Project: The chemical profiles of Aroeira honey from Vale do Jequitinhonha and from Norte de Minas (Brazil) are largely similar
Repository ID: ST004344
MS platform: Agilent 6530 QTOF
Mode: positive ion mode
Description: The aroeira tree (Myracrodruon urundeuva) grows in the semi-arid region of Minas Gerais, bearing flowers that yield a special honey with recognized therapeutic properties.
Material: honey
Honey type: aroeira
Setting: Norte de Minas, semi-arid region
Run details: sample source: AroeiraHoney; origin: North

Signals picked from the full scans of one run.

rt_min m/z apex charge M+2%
8.59 143.073 1.3e4 - -
8.59 170.060 1.3e4 1 -
8.59 130.066 9.8e3 1 -
8.59 106.066 7.5e3 - -
8.59 142.066 6.8e3 - -
8.59 205.098 5.9e3 - -
8.59 345.146 5.0e3 1 -
8.60 115.055 4.4e3 - -
8.62 227.126 6.0e3 - -
8.63 120.081 4.9e3 - -
8.65 317.114 9.2e3 1 -
8.66 331.131 8.2e3 1 -
8.72 275.147 5.8e3 - -
8.73 106.066 7.6e3 - -
8.74 289.119 8.0e4 1 3
8.78 293.101 6.6e3 - -
8.82 227.126 3.4e4 1 -
8.82 310.147 5.7e3 - -
8.83 371.168 1.4e4 - -
8.84 106.066 5.0e3 - -
8.85 136.076 5.1e3 - -
8.86 188.987 6.3e3 - -
8.86 170.031 4.8e3 2 -
8.86 357.116 4.4e3 - -
8.87 137.060 8.1e4 1 -
8.87 109.065 4.6e4 1 -
8.87 165.055 4.5e4 1 -
8.87 249.008 2.1e4 - -
8.87 585.129 1.3e4 1 8
8.87 227.030 1.2e4 1 -
8.87 102.005 8.1e3 - -
8.87 233.030 7.8e3 1 -
8.87 144.996 6.7e3 1 -
8.87 184.029 6.2e3 2 -
8.88 385.060 1.2e4 1 -
8.88 221.013 9.2e3 1 -
8.88 166.058 4.4e3 - -
8.88 187.037 1.4e4 1 9
8.90 289.126 1.6e4 1 -
8.91 303.135 4.5e4 1 -
8.91 132.081 1.4e4 1 -
8.92 144.081 3.7e4 1 -
8.92 285.123 5.7e3 - -
8.95 121.052 5.7e3 - -
8.96 349.184 2.2e4 1 4
8.97 106.065 5.8e3 - -
8.99 146.060 3.0e5 1 -
8.99 211.131 2.9e4 1 -
8.99 200.165 9.2e3 1 5
8.99 273.101 5.2e3 - -
9.01 227.126 1.2e4 1 -
9.01 121.064 9.5e3 1 -
9.03 130.159 5.0e4 1 -
9.06 266.139 4.4e3 - -
9.07 299.104 4.3e3 - -
9.09 121.051 7.6e3 - -
9.10 303.135 3.6e4 1 -
9.10 106.066 5.5e3 - -
9.10 285.124 5.0e3 1 -
9.13 359.131 5.7e3 1 -
9.16 209.115 8.8e3 1 -
9.17 227.126 1.7e4 1 -
9.17 373.184 1.2e4 1 7
9.18 244.098 1.0e4 1 -
9.19 461.243 1.6e4 1 9
9.19 153.128 1.2e4 1 -
9.19 257.124 1.1e4 1 -
9.19 445.265 6.3e3 1 24
9.19 107.085 6.2e3 - -
9.20 211.131 1.2e5 1 1
9.20 451.214 5.0e4 1 34
9.20 273.102 2.3e4 1 5
9.20 435.236 2.0e4 1 49
9.20 263.073 8.0e3 1 40
9.20 195.157 7.4e3 1 -
9.20 209.085 6.3e3 1 -
9.20 190.112 5.9e3 2 -
9.20 247.095 5.8e3 - -
9.20 135.117 1.3e4 1 -
9.23 229.097 6.1e3 1 -
9.26 225.110 7.5e3 1 -
9.30 209.115 1.3e4 1 -
9.31 289.163 4.3e3 1 -
9.36 144.081 2.4e4 1 -
9.37 135.044 5.3e4 1 -
9.37 225.014 7.2e3 - -
9.37 381.118 6.1e3 1 -
9.37 106.066 5.0e3 - -
9.37 194.975 4.7e3 1 -
9.37 218.997 4.7e3 - -
9.40 359.132 1.1e4 1 -
9.42 393.210 1.8e4 1 -
9.45 323.111 1.1e4 1 -
9.47 315.145 4.8e3 1 -
9.47 333.152 1.9e4 - -
9.48 287.140 1.2e4 1 -
9.48 273.095 6.7e3 - -
9.49 215.126 5.2e3 - -
9.50 409.183 7.1e3 1 9
9.50 425.179 4.8e3 1 -
9.52 272.092 1.1e4 - -
9.52 121.060 7.8e3 - -
9.53 242.155 8.7e3 1 -
9.56 439.158 7.1e3 1 -
9.56 200.165 6.6e3 1 -
9.58 240.139 1.1e4 1 -
9.58 120.045 9.5e3 - -
9.58 121.051 6.6e3 - -
9.59 144.045 1.8e4 1 -
9.59 190.050 9.5e3 1 -
9.63 144.081 2.4e4 1 -
9.63 457.197 9.5e3 1 8
9.63 146.061 7.8e3 1 -
9.65 289.162 5.0e3 1 -
9.66 106.065 6.3e3 - -
9.67 307.114 4.4e3 - -
9.69 144.175 2.8e4 - -
9.69 137.096 4.9e3 1 -
9.70 199.087 1.0e4 1 -
9.70 317.157 8.6e3 1 -
9.70 283.108 6.9e3 1 -
9.70 181.076 5.6e3 - -
9.72 169.076 1.1e5 1 -
9.72 315.142 1.1e4 1 -
9.72 309.124 9.4e3 1 -
9.80 371.168 6.7e3 1 -
9.81 437.236 1.7e4 1 6
9.82 351.105 3.9e4 1 -
9.82 121.063 1.6e4 1 -
9.82 311.112 4.4e3 1 16
9.83 243.113 7.1e3 1 -
9.85 384.156 5.0e3 1 -
9.88 273.124 4.4e3 - -
9.90 339.134 1.8e4 1 -
9.92 106.065 5.9e3 - -
9.93 377.179 1.2e4 1 -
9.93 174.055 7.1e3 1 -
9.94 307.116 2.5e4 1 -
9.94 309.095 1.8e4 1 -
9.95 249.110 7.3e3 1 -
9.96 209.117 4.6e3 - -
9.96 337.089 4.9e3 1 -
9.98 547.200 5.4e3 1 -
9.98 121.051 5.3e3 - -
10.00 130.065 5.3e3 - -
10.01 295.145 1.6e4 1 -
10.01 324.123 6.5e3 - -
10.04 317.121 1.1e4 1 -
10.08 170.057 9.6e3 1 -
10.08 397.139 5.2e3 1 -
10.09 121.064 1.7e4 1 -
10.10 271.086 5.3e3 - -
10.12 339.134 3.4e5 1 3
10.12 361.115 1.0e4 1 -
10.12 311.113 6.8e3 1 -
10.13 351.105 3.9e4 1 -
10.15 120.081 5.5e3 - -
10.16 481.262 1.5e4 1 -
10.17 106.065 6.4e3 - -
10.19 453.173 4.6e3 1 -
10.20 487.214 5.3e3 1 -
10.21 371.167 5.1e3 1 -
10.22 306.207 1.0e4 1 -
10.28 211.131 6.9e3 - -
10.29 247.130 8.0e3 1 -
10.29 409.183 7.1e3 1 10
10.29 324.124 6.4e3 - -
10.29 172.039 5.3e3 - -
10.30 207.138 8.7e3 1 -
10.30 337.090 7.9e3 1 -
10.30 123.080 5.3e3 - -
10.32 421.204 1.1e4 1 -
10.34 121.051 6.7e3 1 -
10.35 106.065 6.8e3 - -
10.35 226.098 4.6e3 - -
10.38 213.102 6.6e3 1 -
10.39 242.944 5.6e3 - -
10.39 283.108 4.5e3 1 -
10.41 451.157 4.8e3 1 -
10.43 207.138 6.7e3 1 -
10.45 284.222 4.5e3 1 -
10.45 525.289 1.2e4 1 -
10.46 355.172 4.8e3 - -
10.46 183.092 4.5e3 - -
10.47 213.044 9.9e3 - -
10.47 649.267 5.7e3 1 9
10.48 247.131 9.2e3 1 -
10.50 361.147 9.0e3 1 -
10.50 116.107 1.0e5 1 -
10.50 409.183 5.3e3 1 -
10.54 106.065 9.6e3 - -
10.55 149.023 6.7e4 1 1
10.55 301.141 5.7e4 1 -
10.55 922.010 2.2e4 1 4
10.56 487.215 2.3e4 1 7
10.60 239.089 1.0e4 1 -
10.61 477.202 7.1e3 1 12
10.61 263.126 9.2e3 1 -
10.64 121.064 3.1e4 1 -
10.64 149.059 7.1e3 1 -
